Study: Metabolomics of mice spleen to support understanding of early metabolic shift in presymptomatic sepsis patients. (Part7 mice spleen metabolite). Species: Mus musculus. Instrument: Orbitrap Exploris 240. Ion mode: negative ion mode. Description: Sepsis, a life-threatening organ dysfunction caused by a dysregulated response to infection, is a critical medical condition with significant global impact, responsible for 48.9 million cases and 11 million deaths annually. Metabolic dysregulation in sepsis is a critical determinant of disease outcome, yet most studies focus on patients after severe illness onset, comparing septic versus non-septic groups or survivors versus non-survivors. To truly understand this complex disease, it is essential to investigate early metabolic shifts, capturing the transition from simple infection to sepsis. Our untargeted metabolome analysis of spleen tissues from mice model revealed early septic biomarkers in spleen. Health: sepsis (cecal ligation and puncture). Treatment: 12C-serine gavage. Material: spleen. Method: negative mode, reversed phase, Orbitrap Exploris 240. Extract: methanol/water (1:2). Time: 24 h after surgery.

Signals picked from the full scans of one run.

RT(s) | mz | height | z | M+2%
349 | 480.964 | 7.1e4 | - | -
349 | 382.980 | 7.0e4 | - | -
349 | 377.183 | 5.6e4 | - | -
349 | 363.967 | 5.0e4 | - | -
350 | 374.981 | 2.4e5 | - | -
350 | 385.010 | 1.5e5 | - | -
350 | 925.029 | 1.0e5 | 2 | -
350 | 398.183 | 8.8e4 | 1 | -
350 | 376.978 | 6.2e4 | - | -
350 | 948.032 | 5.5e4 | - | -
350 | 316.801 | 4.6e4 | - | -
350 | 332.032 | 2.1e5 | 1 | -
350 | 322.003 | 1.4e5 | - | -
350 | 286.177 | 8.0e4 | - | -
350 | 402.179 | 7.4e4 | - | -
351 | 245.114 | 2.9e5 | - | -
351 | 355.987 | 2.6e5 | - | -
351 | 227.104 | 1.4e5 | - | -
351 | 859.417 | 1.2e5 | - | -
351 | 310.989 | 3.8e4 | - | -
352 | 512.113 | 2.8e5 | - | -
352 | 130.087 | 1.2e5 | - | -
352 | 414.034 | 1.1e5 | - | -
352 | 329.984 | 1.1e5 | - | -
352 | 404.005 | 9.2e4 | - | -
352 | 292.010 | 8.4e4 | - | -
352 | 318.149 | 8.4e4 | - | -
352 | 227.121 | 6.4e4 | - | -
352 | 593.831 | 5.6e4 | - | -
352 | 363.037 | 3.8e4 | - | -
352 | 269.112 | 2.5e5 | - | -
352 | 290.013 | 2.4e5 | - | -
352 | 328.994 | 2.3e5 | - | -
352 | 446.980 | 2.0e5 | 1 | -
352 | 457.175 | 1.9e5 | - | -
352 | 344.051 | 1.9e5 | - | -
352 | 317.093 | 1.7e5 | - | -
352 | 157.135 | 1.7e5 | - | -
352 | 202.122 | 1.5e5 | - | -
352 | 369.037 | 1.4e5 | - | -
352 | 342.052 | 1.4e5 | - | -
352 | 425.238 | 1.3e5 | - | -
352 | 348.995 | 1.1e5 | - | -
352 | 359.024 | 1.1e5 | - | -
352 | 458.980 | 7.7e4 | - | -
352 | 331.082 | 7.4e4 | - | -
352 | 436.951 | 7.4e4 | - | -
352 | 354.016 | 7.3e4 | - | -
352 | 318.040 | 6.6e4 | - | -
352 | 405.013 | 6.5e4 | - | -
352 | 203.087 | 6.4e4 | - | -
352 | 514.967 | 5.5e4 | - | -
352 | 350.003 | 5.4e4 | - | -
352 | 305.045 | 5.3e4 | - | -
352 | 337.099 | 5.2e4 | - | -
352 | 592.910 | 5.0e4 | - | -
352 | 473.219 | 4.9e4 | - | -
352 | 335.104 | 4.2e4 | - | -
353 | 233.096 | 7.6e4 | - | -
353 | 386.001 | 4.3e4 | - | -
353 | 359.006 | 4.1e4 | - | -
354 | 304.130 | 2.3e5 | - | -
354 | 393.191 | 2.1e5 | - | -
354 | 356.000 | 1.7e5 | - | -
354 | 345.128 | 1.5e5 | - | -
354 | 357.997 | 1.0e5 | - | -
354 | 322.020 | 9.2e4 | - | -
354 | 338.149 | 4.7e4 | - | -
354 | 299.123 | 3.6e4 | - | -
354 | 420.210 | 1.7e5 | - | -
354 | 357.214 | 6.8e4 | - | -
354 | 395.188 | 6.7e4 | - | -
355 | 318.110 | 2.1e5 | - | -
355 | 279.084 | 1.3e5 | - | -
355 | 257.913 | 8.1e4 | - | -
355 | 168.836 | 6.9e4 | - | -
355 | 197.808 | 6.3e4 | - | -
356 | 229.874 | 2.7e5 | - | -
356 | 205.840 | 1.9e5 | - | -
356 | 219.845 | 1.8e5 | - | -
356 | 221.843 | 1.3e5 | - | -
356 | 163.847 | 7.7e4 | - | -
356 | 238.875 | 7.0e4 | - | -
356 | 255.822 | 5.7e4 | - | -
356 | 133.907 | 5.5e4 | - | -
356 | 91.912 | 5.2e4 | - | -
356 | 203.886 | 4.8e4 | - | -
356 | 233.861 | 4.6e4 | - | -
356 | 213.873 | 4.5e4 | - | -
356 | 123.878 | 3.8e4 | - | -
356 | 129.936 | 2.2e5 | - | -
356 | 207.837 | 2.1e5 | - | -
356 | 197.902 | 1.4e5 | - | -
356 | 167.928 | 1.4e5 | - | -
356 | 343.130 | 1.2e5 | - | -
356 | 161.850 | 8.8e4 | - | -
356 | 201.889 | 6.9e4 | - | -
356 | 209.834 | 6.5e4 | - | -
356 | 248.904 | 6.5e4 | - | -
356 | 148.879 | 6.4e4 | - | -
